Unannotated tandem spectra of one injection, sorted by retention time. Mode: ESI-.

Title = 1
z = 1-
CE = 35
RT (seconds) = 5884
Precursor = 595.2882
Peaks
223.099 [0.230]
240.954 [0.583]
259.049 [0.094]
313.390 [0.112]
315.176 [1.000]
333.161 [0.109]
339.292 [0.100]
437.074 [0.165]
521.123 [0.098]
527.531 [0.086]
531.078 [0.388]
535.439 [0.070]
539.562 [0.071]
541.411 [0.144]
549.391 [0.152]
551.097 [0.225]
551.750 [0.107]
552.459 [0.132]
559.759 [0.073]
566.545 [0.090]
577.449 [0.217]
578.473 [0.163]
$$$$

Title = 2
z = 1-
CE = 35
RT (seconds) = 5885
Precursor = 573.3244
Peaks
285.081 [0.031]
443.091 [0.068]
467.434 [0.042]
519.493 [1.000]
524.855 [0.035]
527.057 [0.040]
528.143 [0.031]
529.112 [0.466]
555.121 [0.136]
555.754 [0.044]
$$$$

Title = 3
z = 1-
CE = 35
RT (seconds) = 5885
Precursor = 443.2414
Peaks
224.868 [0.065]
271.107 [0.131]
283.320 [0.092]
317.303 [0.069]
325.400 [0.065]
353.397 [0.069]
374.383 [0.031]
381.166 [1.000]
387.366 [0.091]
388.270 [0.140]
389.366 [0.121]
399.307 [0.121]
401.406 [0.406]
409.427 [0.128]
411.363 [0.063]
417.434 [0.082]
426.346 [0.070]
427.243 [0.315]
429.432 [0.074]
436.770 [0.068]
$$$$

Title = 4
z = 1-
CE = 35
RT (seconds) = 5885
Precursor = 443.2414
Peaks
152.042 [0.111]
227.238 [0.104]
245.021 [0.171]
275.167 [0.096]
318.378 [0.076]
338.336 [0.199]
345.176 [0.095]
347.265 [0.121]
354.237 [0.395]
356.131 [0.095]
357.187 [0.076]
373.345 [0.122]
382.272 [0.102]
387.402 [1.000]
388.241 [0.623]
399.432 [0.123]
400.438 [0.303]
408.379 [0.130]
415.406 [0.196]
422.710 [0.125]
425.444 [0.256]
426.168 [0.566]
$$$$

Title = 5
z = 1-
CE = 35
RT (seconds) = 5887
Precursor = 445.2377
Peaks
265.085 [0.048]
271.299 [0.147]
317.949 [0.075]
327.379 [0.062]
339.315 [0.050]
341.369 [0.156]
345.295 [0.071]
361.284 [0.080]
370.942 [0.045]
381.093 [1.000]
383.294 [0.072]
387.305 [0.040]
389.467 [0.069]
399.150 [0.090]
401.198 [0.245]
407.394 [0.083]
409.216 [0.083]
413.274 [0.110]
417.164 [0.045]
423.159 [0.048]
426.810 [0.067]
430.301 [0.082]
$$$$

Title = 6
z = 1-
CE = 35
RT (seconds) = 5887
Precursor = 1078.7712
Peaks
593.649 [0.040]
748.392 [0.289]
749.532 [0.444]
750.607 [1.000]
978.550 [0.066]
990.301 [0.050]
1026.531 [0.063]
1060.903 [0.030]
$$$$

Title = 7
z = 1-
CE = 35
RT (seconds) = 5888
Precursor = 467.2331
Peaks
421.145 [0.043]
423.346 [0.046]
448.755 [0.134]
449.380 [1.000]
450.327 [0.389]
451.386 [0.032]
$$$$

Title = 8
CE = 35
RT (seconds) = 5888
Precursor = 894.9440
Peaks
622.643 [0.065]
627.172 [0.032]
662.266 [0.046]
802.470 [0.050]
826.126 [0.031]
831.027 [1.000]
848.230 [0.072]
876.663 [0.049]
877.956 [0.083]
$$$$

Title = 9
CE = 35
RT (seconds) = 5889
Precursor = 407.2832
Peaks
389.326 [1.000]
$$$$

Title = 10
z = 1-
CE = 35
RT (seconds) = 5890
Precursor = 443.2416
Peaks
158.983 [0.032]
191.940 [0.035]
228.998 [0.034]
263.737 [0.038]
271.291 [0.195]
337.219 [0.058]
339.016 [0.076]
353.412 [0.050]
357.742 [0.031]
381.069 [1.000]
400.902 [0.141]
401.770 [0.032]
407.363 [0.052]
409.409 [0.112]
413.173 [0.106]
416.493 [0.031]
418.187 [0.046]
426.776 [0.262]
427.742 [0.106]
429.212 [0.031]
$$$$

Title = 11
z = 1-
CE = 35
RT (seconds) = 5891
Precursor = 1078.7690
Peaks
748.559 [0.139]
749.488 [0.293]
750.530 [1.000]
934.287 [0.032]
994.843 [0.032]
1071.054 [0.050]
$$$$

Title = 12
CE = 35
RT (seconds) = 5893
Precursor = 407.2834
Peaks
389.362 [1.000]
$$$$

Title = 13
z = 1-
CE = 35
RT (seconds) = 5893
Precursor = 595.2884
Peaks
223.026 [0.313]
224.005 [0.095]
241.097 [0.646]
248.076 [0.121]
279.242 [0.352]
315.211 [1.000]
316.231 [0.105]
333.149 [0.127]
406.425 [0.084]
476.781 [0.094]
523.453 [0.114]
528.271 [0.163]
550.252 [0.302]
551.793 [0.125]
560.236 [0.115]
576.411 [0.172]
577.542 [0.276]
578.421 [0.325]
579.394 [0.223]
580.635 [0.164]
581.334 [0.199]
592.555 [0.089]
$$$$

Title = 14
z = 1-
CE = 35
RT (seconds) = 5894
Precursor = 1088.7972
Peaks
409.262 [0.115]
712.607 [0.199]
741.420 [0.108]
759.498 [0.193]
836.526 [0.071]
933.232 [0.050]
982.469 [0.100]
1015.916 [0.070]
1032.172 [0.079]
1043.641 [1.000]
1044.703 [0.045]
1045.657 [0.227]
1053.233 [0.108]
1061.245 [0.036]
1071.329 [0.112]
1074.477 [0.221]
$$$$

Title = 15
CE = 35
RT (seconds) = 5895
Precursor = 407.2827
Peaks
389.335 [1.000]
$$$$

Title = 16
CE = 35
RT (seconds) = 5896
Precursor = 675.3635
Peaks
262.290 [0.142]
283.277 [0.118]
347.176 [0.140]
393.177 [0.194]
410.223 [0.187]
419.429 [0.128]
420.035 [0.136]
437.348 [1.000]
461.689 [0.210]
463.375 [0.205]
467.278 [0.224]
477.169 [0.138]
479.123 [0.200]
513.589 [0.107]
531.539 [0.105]
549.538 [0.110]
613.729 [0.386]
629.253 [0.198]
630.837 [0.228]
631.525 [0.823]
657.228 [0.130]
667.049 [0.145]
$$$$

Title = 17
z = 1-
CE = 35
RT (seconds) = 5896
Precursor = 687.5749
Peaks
263.041 [0.085]
268.981 [0.060]
280.288 [0.087]
317.212 [0.052]
404.143 [0.037]
434.754 [0.054]
502.237 [0.030]
569.154 [0.061]
573.879 [0.054]
598.024 [0.045]
641.645 [1.000]
652.374 [0.041]
655.117 [0.054]
659.180 [0.065]
669.308 [0.141]
670.824 [0.078]
$$$$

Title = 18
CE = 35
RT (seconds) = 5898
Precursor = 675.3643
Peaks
283.202 [0.342]
335.124 [0.109]
345.219 [0.161]
381.021 [0.153]
409.250 [0.213]
420.435 [0.128]
421.504 [0.121]
437.378 [0.960]
449.472 [0.105]
463.216 [0.781]
467.164 [0.121]
479.398 [0.216]
481.319 [0.109]
529.990 [0.121]
595.389 [0.143]
611.041 [0.149]
613.046 [0.136]
613.999 [0.189]
629.282 [0.285]
631.336 [1.000]
632.044 [0.286]
657.192 [0.334]
$$$$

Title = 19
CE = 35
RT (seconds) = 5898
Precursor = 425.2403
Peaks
195.088 [0.047]
203.146 [0.053]
271.225 [0.057]
296.919 [0.071]
313.158 [0.066]
323.305 [0.083]
337.384 [0.049]
341.159 [0.102]
342.248 [0.056]
349.056 [0.063]
353.324 [0.182]
355.176 [0.107]
363.426 [0.061]
365.286 [0.184]
377.235 [0.185]
379.431 [0.513]
381.203 [0.244]
396.428 [0.091]
397.931 [0.101]
405.215 [0.093]
407.355 [1.000]
408.386 [0.083]
$$$$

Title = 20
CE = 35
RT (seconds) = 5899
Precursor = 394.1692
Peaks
136.026 [0.228]
176.170 [0.057]
181.950 [0.128]
197.998 [0.036]
226.057 [1.000]
232.964 [0.039]
244.281 [0.099]
291.161 [0.030]
304.281 [0.069]
316.291 [0.070]
324.306 [0.038]
334.366 [0.073]
335.118 [0.030]
345.836 [0.052]
348.263 [0.045]
350.083 [0.444]
350.984 [0.071]
357.307 [0.041]
371.332 [0.116]
375.236 [0.090]
375.938 [0.046]
377.245 [0.047]
$$$$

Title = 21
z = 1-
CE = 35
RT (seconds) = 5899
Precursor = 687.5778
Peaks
257.138 [0.049]
281.301 [0.065]
356.166 [0.036]
386.160 [0.039]
411.303 [0.031]
450.747 [0.034]
462.508 [0.089]
601.892 [0.066]
625.696 [0.042]
632.308 [0.039]
633.029 [0.064]
641.713 [1.000]
643.261 [0.115]
644.334 [0.035]
659.459 [0.081]
669.224 [0.249]
671.062 [0.075]
672.167 [0.057]
$$$$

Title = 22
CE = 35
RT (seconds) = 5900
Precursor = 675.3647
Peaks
268.097 [0.125]
269.054 [0.133]
283.089 [0.120]
337.247 [0.192]
347.088 [0.114]
420.448 [0.147]
424.353 [0.150]
427.373 [0.116]
437.395 [1.000]
445.317 [0.258]
463.295 [0.468]
467.397 [0.152]
479.367 [0.659]
528.051 [0.112]
587.775 [0.112]
611.453 [0.124]
613.535 [0.227]
616.820 [0.124]
621.781 [0.193]
629.191 [0.225]
631.536 [0.958]
639.148 [0.181]
$$$$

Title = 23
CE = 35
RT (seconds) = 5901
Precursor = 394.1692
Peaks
136.058 [0.675]
147.952 [0.067]
181.991 [0.704]
198.180 [0.212]
225.913 [1.000]
273.134 [0.067]
304.339 [0.061]
307.310 [0.133]
311.321 [0.066]
325.761 [0.068]
330.811 [0.170]
335.280 [0.205]
348.017 [0.187]
350.285 [0.275]
352.414 [0.092]
358.290 [0.352]
359.171 [0.299]
362.358 [0.063]
372.034 [0.102]
374.204 [0.138]
375.782 [0.593]
377.691 [0.076]
$$$$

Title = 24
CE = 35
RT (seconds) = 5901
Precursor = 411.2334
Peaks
155.132 [0.064]
177.108 [0.042]
203.150 [0.063]
245.078 [0.047]
258.176 [0.247]
263.244 [0.071]
275.003 [0.064]
296.865 [0.050]
321.190 [0.049]
327.303 [0.090]
339.310 [1.000]
349.241 [0.086]
353.039 [0.105]
357.342 [0.157]
365.424 [0.244]
367.292 [0.393]
383.136 [0.069]
391.319 [0.144]
392.337 [0.590]
393.451 [0.767]
395.075 [0.083]
396.241 [0.056]
$$$$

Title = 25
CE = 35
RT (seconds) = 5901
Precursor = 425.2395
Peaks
152.843 [0.055]
179.160 [0.034]
180.861 [0.102]
198.202 [0.050]
198.817 [0.060]
218.944 [0.037]
234.262 [0.079]
244.824 [0.047]
283.160 [0.048]
286.152 [0.075]
321.392 [0.084]
342.390 [0.052]
349.430 [0.062]
353.270 [0.410]
353.995 [0.046]
371.382 [0.165]
379.251 [0.351]
380.959 [0.351]
389.336 [0.210]
396.842 [0.056]
397.458 [0.096]
407.253 [1.000]
$$$$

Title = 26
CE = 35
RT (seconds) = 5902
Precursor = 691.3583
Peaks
347.355 [0.077]
363.189 [0.097]
373.259 [0.112]
393.459 [0.111]
443.480 [0.178]
448.444 [0.145]
487.314 [1.000]
495.341 [0.138]
497.368 [0.114]
545.192 [0.134]
569.823 [0.080]
585.535 [0.084]
586.829 [0.171]
593.779 [0.190]
603.222 [0.111]
629.494 [0.397]
644.687 [0.304]
645.811 [0.305]
646.425 [0.235]
647.542 [0.482]
652.253 [0.170]
673.261 [0.653]
$$$$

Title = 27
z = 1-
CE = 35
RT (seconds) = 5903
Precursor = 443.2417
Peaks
169.167 [0.059]
249.082 [0.064]
258.850 [0.076]
277.327 [0.071]
289.177 [0.086]
293.119 [0.244]
305.002 [0.046]
327.134 [0.058]
335.270 [0.064]
337.409 [0.062]
353.387 [0.281]
355.315 [0.125]
359.169 [0.091]
365.229 [0.055]
371.323 [0.077]
383.442 [0.061]
387.448 [0.599]
396.726 [0.066]
399.356 [0.567]
407.313 [0.303]
424.371 [0.222]
425.286 [1.000]
$$$$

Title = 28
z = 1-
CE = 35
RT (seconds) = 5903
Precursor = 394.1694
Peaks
136.121 [0.340]
182.030 [0.725]
226.036 [0.826]
239.124 [0.070]
260.990 [0.112]
267.118 [0.102]
282.167 [0.049]
297.116 [0.085]
321.664 [0.066]
333.208 [0.058]
338.346 [0.033]
348.034 [0.102]
349.418 [0.486]
350.298 [1.000]
358.190 [0.460]
366.364 [0.066]
374.339 [0.232]
375.655 [0.373]
376.387 [0.222]
377.125 [0.075]
378.190 [0.181]
380.423 [0.037]
$$$$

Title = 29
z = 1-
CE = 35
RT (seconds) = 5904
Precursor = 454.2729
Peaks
407.367 [0.066]
408.343 [1.000]
436.396 [0.032]
$$$$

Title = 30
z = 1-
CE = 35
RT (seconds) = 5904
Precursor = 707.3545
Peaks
297.194 [0.150]
299.257 [0.134]
319.132 [0.084]
377.204 [0.209]
448.702 [0.077]
467.571 [0.130]
469.203 [0.086]
509.462 [0.087]
512.871 [0.128]
550.490 [0.177]
575.261 [0.181]
579.667 [0.084]
601.765 [0.086]
605.339 [0.153]
619.501 [0.081]
653.503 [0.175]
661.201 [0.233]
663.525 [0.273]
671.457 [0.081]
689.458 [1.000]
690.117 [0.100]
705.053 [0.105]
$$$$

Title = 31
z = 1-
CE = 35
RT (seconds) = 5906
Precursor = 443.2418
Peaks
179.069 [0.133]
187.015 [0.209]
227.251 [0.123]
259.073 [0.098]
277.173 [0.205]
293.015 [0.158]
335.312 [0.162]
337.277 [0.114]
353.385 [0.396]
365.451 [0.132]
371.742 [0.110]
375.721 [0.105]
384.652 [0.146]
387.416 [0.740]
389.408 [0.441]
397.213 [0.480]
398.984 [0.246]
407.408 [1.000]
415.708 [0.126]
424.206 [0.235]
425.221 [0.634]
427.788 [0.086]
$$$$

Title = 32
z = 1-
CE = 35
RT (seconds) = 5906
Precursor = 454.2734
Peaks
407.339 [0.098]
408.373 [1.000]
435.825 [0.066]
$$$$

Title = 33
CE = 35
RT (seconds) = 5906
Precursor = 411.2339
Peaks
212.025 [0.049]
258.209 [0.138]
281.310 [0.133]
295.239 [0.031]
299.164 [0.066]
312.069 [0.048]
326.238 [0.042]
327.040 [0.047]
339.358 [1.000]
353.127 [0.094]
357.366 [0.524]
359.385 [0.155]
364.706 [0.127]
367.212 [0.539]
375.422 [0.142]
383.679 [0.061]
390.226 [0.304]
392.481 [0.895]
393.364 [0.812]
395.048 [0.119]
396.436 [0.045]
$$$$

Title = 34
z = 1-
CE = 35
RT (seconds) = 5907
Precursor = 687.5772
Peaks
254.968 [0.041]
257.041 [0.032]
279.288 [0.144]
392.866 [0.050]
509.370 [0.056]
577.777 [0.038]
603.092 [0.048]
641.607 [1.000]
642.988 [0.073]
651.235 [0.081]
659.218 [0.038]
669.427 [0.172]
670.255 [0.062]
671.216 [0.105]
$$$$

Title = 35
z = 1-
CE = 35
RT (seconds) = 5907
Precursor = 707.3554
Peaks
333.408 [0.277]
377.200 [0.143]
380.050 [0.195]
411.362 [0.143]
421.348 [0.214]
425.398 [0.208]
479.298 [0.175]
493.081 [0.333]
513.279 [0.305]
525.013 [0.260]
589.658 [0.149]
617.469 [0.260]
619.252 [0.491]
645.403 [0.528]
651.015 [0.320]
653.453 [0.612]
661.423 [0.395]
663.483 [1.000]
667.108 [0.153]
671.593 [0.205]
688.735 [0.141]
689.438 [0.779]
$$$$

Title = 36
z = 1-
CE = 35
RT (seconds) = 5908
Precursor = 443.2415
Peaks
131.089 [0.131]
259.104 [0.242]
269.267 [0.092]
292.923 [0.231]
337.292 [0.206]
351.420 [0.090]
353.267 [0.324]
353.872 [0.090]
355.307 [0.138]
369.415 [0.161]
383.333 [0.097]
387.374 [1.000]
388.319 [0.142]
394.961 [0.168]
396.217 [0.120]
397.266 [0.208]
399.247 [0.495]
407.184 [0.415]
407.820 [0.352]
413.652 [0.083]
415.442 [0.130]
425.357 [0.548]
$$$$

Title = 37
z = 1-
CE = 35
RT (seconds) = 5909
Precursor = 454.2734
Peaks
407.820 [0.214]
408.469 [1.000]
436.097 [0.071]
$$$$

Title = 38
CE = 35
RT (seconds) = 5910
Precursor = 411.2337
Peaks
190.897 [0.058]
241.229 [0.078]
258.215 [0.146]
259.294 [0.074]
281.323 [0.319]
300.157 [0.068]
335.080 [0.040]
339.358 [1.000]
343.017 [0.075]
349.241 [0.079]
357.323 [0.165]
364.171 [0.095]
365.342 [0.343]
367.301 [0.314]
368.157 [0.048]
368.776 [0.115]
374.864 [0.111]
390.327 [0.212]
391.252 [0.092]
392.412 [0.406]
393.279 [0.450]
395.231 [0.121]
$$$$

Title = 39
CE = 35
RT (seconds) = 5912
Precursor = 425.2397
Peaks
209.227 [0.058]
252.959 [0.109]
271.117 [0.052]
279.153 [0.112]
287.279 [0.092]
311.018 [0.156]
319.238 [0.075]
335.709 [0.068]
342.346 [0.102]
353.404 [0.277]
365.203 [0.051]
366.078 [0.056]
369.120 [0.199]
370.403 [0.084]
371.191 [0.061]
381.470 [0.201]
387.374 [0.065]
388.896 [0.109]
397.131 [0.096]
405.204 [0.061]
407.234 [1.000]
408.101 [0.295]
$$$$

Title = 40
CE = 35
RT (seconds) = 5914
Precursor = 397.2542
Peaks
151.132 [0.034]
183.944 [0.050]
195.120 [0.038]
239.219 [0.030]
295.160 [0.051]
313.282 [0.058]
333.348 [0.038]
335.319 [0.034]
337.289 [0.055]
339.392 [0.298]
343.389 [1.000]
351.159 [0.205]
353.335 [0.438]
359.200 [0.031]
361.160 [0.087]
368.453 [0.081]
379.132 [0.678]
379.849 [0.171]
$$$$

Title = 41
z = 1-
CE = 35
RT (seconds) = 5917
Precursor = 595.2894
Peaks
222.971 [0.389]
241.095 [0.385]
279.302 [0.500]
307.898 [0.035]
315.124 [1.000]
332.999 [0.135]
344.941 [0.058]
517.107 [0.051]
527.360 [0.065]
534.046 [0.045]
537.361 [0.038]
539.544 [0.033]
541.347 [0.164]
549.363 [0.091]
550.474 [0.056]
551.319 [0.107]
559.487 [0.097]
563.444 [0.033]
577.252 [0.289]
578.502 [0.095]
589.554 [0.036]
592.638 [0.048]
$$$$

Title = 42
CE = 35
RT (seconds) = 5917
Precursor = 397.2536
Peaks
197.133 [0.039]
239.219 [0.042]
245.011 [0.046]
259.048 [0.047]
279.177 [0.065]
282.967 [0.038]
325.389 [0.193]
339.410 [0.328]
343.237 [1.000]
350.976 [0.044]
352.016 [0.099]
353.142 [0.239]
354.238 [0.064]
355.078 [0.048]
359.190 [0.048]
360.085 [0.046]
361.300 [0.092]
367.749 [0.070]
369.195 [0.034]
377.305 [0.050]
379.211 [0.658]
380.037 [0.137]
$$$$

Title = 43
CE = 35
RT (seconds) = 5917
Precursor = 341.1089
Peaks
112.850 [0.130]
118.931 [0.097]
142.928 [0.106]
149.167 [0.041]
160.895 [0.125]
177.160 [0.047]
179.017 [0.524]
182.944 [0.119]
197.191 [0.034]
199.227 [0.040]
279.307 [1.000]
285.093 [0.109]
297.254 [0.221]
321.190 [0.041]
322.251 [0.255]
323.355 [0.680]
325.138 [0.188]
$$$$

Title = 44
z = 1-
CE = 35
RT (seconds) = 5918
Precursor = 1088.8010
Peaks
713.010 [0.307]
713.643 [0.156]
741.425 [0.206]
758.336 [0.082]
788.649 [0.053]
789.453 [0.114]
803.989 [0.080]
819.417 [0.033]
836.935 [0.117]
861.275 [0.171]
865.521 [0.124]
898.440 [0.223]
909.427 [0.088]
990.460 [0.063]
1000.200 [0.071]
1042.495 [0.630]
1043.652 [1.000]
1048.824 [0.133]
1054.072 [0.130]
$$$$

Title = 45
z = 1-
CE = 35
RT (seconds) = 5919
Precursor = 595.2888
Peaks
223.115 [0.357]
241.075 [0.651]
259.152 [0.070]
279.278 [0.343]
287.014 [0.051]
315.155 [1.000]
333.165 [0.167]
339.330 [0.056]
427.392 [0.047]
491.262 [0.055]
527.487 [0.057]
528.376 [0.046]
531.081 [0.323]
537.280 [0.046]
539.202 [0.067]
541.206 [0.115]
548.856 [0.216]
550.418 [0.122]
551.478 [0.166]
567.654 [0.063]
577.326 [0.140]
579.869 [0.106]
$$$$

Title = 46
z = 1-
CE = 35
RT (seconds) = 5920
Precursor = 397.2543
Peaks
195.188 [0.071]
211.234 [0.088]
221.206 [0.052]
273.228 [0.060]
275.174 [0.074]
289.127 [0.041]
309.079 [0.069]
310.999 [0.070]
323.353 [0.042]
325.380 [0.533]
337.071 [0.047]
339.320 [0.284]
343.426 [0.909]
351.273 [0.283]
353.193 [0.333]
359.302 [0.063]
361.199 [0.119]
369.436 [0.124]
373.357 [0.093]
377.334 [0.220]
379.223 [1.000]
380.132 [0.111]
$$$$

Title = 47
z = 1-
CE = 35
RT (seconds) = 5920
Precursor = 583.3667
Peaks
231.024 [0.114]
252.785 [0.140]
275.104 [0.158]
313.236 [0.145]
331.187 [0.304]
334.798 [0.188]
411.124 [0.108]
441.213 [0.189]
463.122 [0.218]
467.290 [0.155]
471.337 [0.100]
473.361 [0.220]
493.597 [0.270]
501.783 [0.143]
521.752 [0.124]
537.090 [0.155]
539.378 [0.155]
540.509 [0.126]
554.781 [0.436]
564.780 [0.244]
565.505 [1.000]
566.554 [0.132]
$$$$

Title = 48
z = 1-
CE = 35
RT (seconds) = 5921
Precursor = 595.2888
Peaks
223.058 [0.310]
224.054 [0.051]
241.083 [0.484]
259.046 [0.046]
279.315 [0.345]
315.237 [1.000]
316.214 [0.046]
371.116 [0.040]
425.472 [0.039]
433.290 [0.038]
468.375 [0.068]
487.473 [0.051]
507.321 [0.032]
531.898 [0.072]
550.141 [0.075]
557.867 [0.040]
563.527 [0.032]
565.353 [0.059]
575.303 [0.049]
577.517 [0.163]
578.671 [0.131]
579.363 [0.059]
$$$$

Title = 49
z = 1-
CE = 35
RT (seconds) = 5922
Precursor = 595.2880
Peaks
223.089 [0.195]
229.215 [0.074]
241.136 [0.457]
263.858 [0.076]
279.269 [0.408]
315.170 [1.000]
333.146 [0.354]
440.919 [0.049]
497.326 [0.065]
505.301 [0.066]
519.512 [0.056]
531.013 [0.280]
537.440 [0.082]
541.268 [0.223]
549.278 [0.290]
550.272 [0.173]
558.669 [0.067]
559.500 [0.115]
563.531 [0.060]
576.738 [0.084]
577.694 [0.353]
578.512 [0.057]
$$$$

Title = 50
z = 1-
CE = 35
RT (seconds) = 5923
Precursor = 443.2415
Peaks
181.032 [0.030]
253.040 [0.050]
321.052 [0.085]
353.410 [0.033]
355.240 [0.150]
363.188 [0.037]
371.065 [0.112]
381.129 [1.000]
400.376 [0.085]
401.255 [0.279]
407.389 [0.115]
409.478 [0.079]
417.336 [0.064]
427.148 [0.414]
429.470 [0.050]
$$$$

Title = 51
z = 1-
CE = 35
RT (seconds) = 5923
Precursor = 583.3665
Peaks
212.965 [0.160]
269.116 [0.157]
313.085 [0.184]
331.411 [0.156]
347.283 [0.652]
365.167 [0.210]
441.204 [0.175]
463.138 [0.137]
473.470 [0.279]
481.290 [0.373]
489.482 [0.184]
501.349 [0.238]
503.346 [0.164]
509.060 [0.233]
523.661 [0.280]
525.794 [0.167]
529.215 [0.267]
539.176 [0.386]
540.397 [0.169]
547.498 [0.317]
564.840 [0.407]
565.502 [1.000]
$$$$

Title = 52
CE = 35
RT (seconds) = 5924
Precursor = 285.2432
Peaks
239.232 [0.088]
241.154 [0.108]
267.039 [1.000]
268.081 [0.171]
269.035 [0.060]
$$$$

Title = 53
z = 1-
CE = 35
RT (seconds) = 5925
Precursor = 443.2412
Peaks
225.187 [0.039]
227.126 [0.052]
243.142 [0.107]
345.274 [0.059]
353.331 [0.047]
359.347 [0.048]
367.316 [0.068]
373.229 [0.059]
381.084 [1.000]
383.412 [0.038]
387.400 [0.092]
389.470 [0.095]
390.267 [0.043]
396.180 [0.039]
401.314 [0.110]
403.155 [0.083]
409.499 [0.059]
426.860 [0.138]
427.488 [0.137]
428.208 [0.116]
429.044 [0.051]
431.347 [0.037]
$$$$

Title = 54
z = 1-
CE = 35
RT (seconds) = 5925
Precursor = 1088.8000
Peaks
465.205 [0.203]
498.071 [0.224]
758.970 [0.435]
759.619 [0.243]
788.549 [0.202]
835.865 [0.163]
837.283 [0.074]
999.599 [0.199]
1005.637 [0.057]
1021.629 [0.191]
1034.238 [0.244]
1043.612 [1.000]
1044.719 [0.198]
1046.198 [0.102]
1073.374 [0.391]
1074.240 [0.135]
1075.200 [0.129]
$$$$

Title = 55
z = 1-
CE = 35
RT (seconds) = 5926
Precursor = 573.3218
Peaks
349.085 [0.030]
419.409 [0.061]
434.232 [0.041]
442.971 [0.109]
451.548 [0.030]
485.524 [0.036]
519.534 [1.000]
529.091 [0.512]
531.464 [0.055]
554.695 [0.067]
555.399 [0.070]
$$$$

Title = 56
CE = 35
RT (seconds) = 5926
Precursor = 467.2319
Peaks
449.345 [1.000]
450.376 [0.252]
451.409 [0.045]
$$$$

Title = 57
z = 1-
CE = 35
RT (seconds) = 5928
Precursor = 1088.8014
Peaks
535.389 [0.314]
611.493 [0.133]
697.425 [0.075]
713.077 [0.319]
714.017 [0.110]
741.494 [0.091]
757.291 [0.113]
759.232 [0.163]
831.927 [0.059]
937.819 [0.052]
1005.246 [0.190]
1027.639 [0.104]
1043.470 [1.000]
1046.159 [0.160]
1053.872 [0.087]
1074.840 [0.295]
$$$$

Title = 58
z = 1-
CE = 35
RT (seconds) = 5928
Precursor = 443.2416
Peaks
207.011 [0.052]
283.342 [0.074]
296.799 [0.038]
302.971 [0.077]
314.112 [0.069]
315.368 [0.041]
335.094 [0.050]
349.179 [0.044]
365.156 [0.051]
381.046 [1.000]
383.756 [0.057]
385.312 [0.244]
386.469 [0.038]
387.411 [0.229]
389.373 [0.107]
400.815 [0.284]
401.451 [0.400]
402.472 [0.094]
407.353 [0.084]
415.366 [0.061]
426.800 [0.386]
437.104 [0.057]
$$$$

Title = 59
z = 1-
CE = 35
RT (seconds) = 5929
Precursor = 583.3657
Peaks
251.976 [0.338]
309.307 [0.125]
313.018 [0.134]
365.412 [0.287]
385.318 [0.144]
407.472 [0.138]
437.277 [0.180]
472.473 [0.657]
473.578 [0.382]
477.254 [0.138]
478.580 [0.129]
481.265 [0.307]
491.483 [0.168]
519.247 [0.469]
521.543 [0.401]
525.745 [0.390]
533.313 [0.197]
539.311 [0.446]
544.892 [0.218]
547.470 [0.691]
553.443 [0.206]
565.687 [1.000]
$$$$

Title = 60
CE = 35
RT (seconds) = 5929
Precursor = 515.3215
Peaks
279.261 [0.208]
321.131 [0.401]
325.317 [0.161]
345.182 [0.402]
349.084 [0.100]
355.152 [0.063]
409.494 [0.079]
413.142 [0.204]
416.492 [0.113]
425.266 [0.134]
437.381 [0.064]
443.219 [0.085]
453.310 [0.250]
468.560 [0.136]
469.450 [0.589]
471.468 [0.250]
476.234 [0.358]
477.204 [0.142]
480.205 [0.195]
497.356 [1.000]
507.767 [0.108]
511.362 [0.237]
$$$$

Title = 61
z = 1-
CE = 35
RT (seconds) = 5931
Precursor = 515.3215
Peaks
262.997 [0.132]
265.209 [0.172]
305.120 [0.123]
319.020 [0.104]
369.048 [0.362]
374.304 [0.090]
381.331 [0.288]
415.416 [0.463]
427.661 [0.096]
430.341 [0.275]
431.430 [0.221]
454.398 [0.151]
456.946 [0.299]
465.463 [0.376]
469.397 [0.707]
470.271 [0.187]
471.253 [1.000]
479.041 [0.284]
497.423 [0.857]
498.137 [0.336]
509.221 [0.230]
511.410 [0.329]
$$$$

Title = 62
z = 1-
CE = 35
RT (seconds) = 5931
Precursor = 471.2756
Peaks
236.146 [0.048]
251.173 [0.031]
319.261 [1.000]
399.441 [0.042]
426.209 [0.044]
427.359 [0.197]
439.278 [0.062]
453.464 [0.047]
$$$$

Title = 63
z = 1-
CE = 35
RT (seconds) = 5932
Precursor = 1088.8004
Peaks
530.147 [0.048]
712.982 [0.083]
713.817 [0.054]
759.450 [0.440]
789.751 [0.048]
817.384 [0.045]
826.778 [0.112]
837.723 [0.092]
921.544 [0.138]
1001.829 [0.067]
1012.949 [0.119]
1039.661 [0.110]
1043.545 [1.000]
1057.698 [0.036]
$$$$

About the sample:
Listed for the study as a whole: Petroselinum crispum, blank sample
Acquired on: LTQ-FT (Thermo Fisher Scientific)
This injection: treatment: cultivation shelf grown; tissue: root; organism: Petroselinum crispum; cultivar: Paramount
Study: LC-MS analysis of parsley
Repository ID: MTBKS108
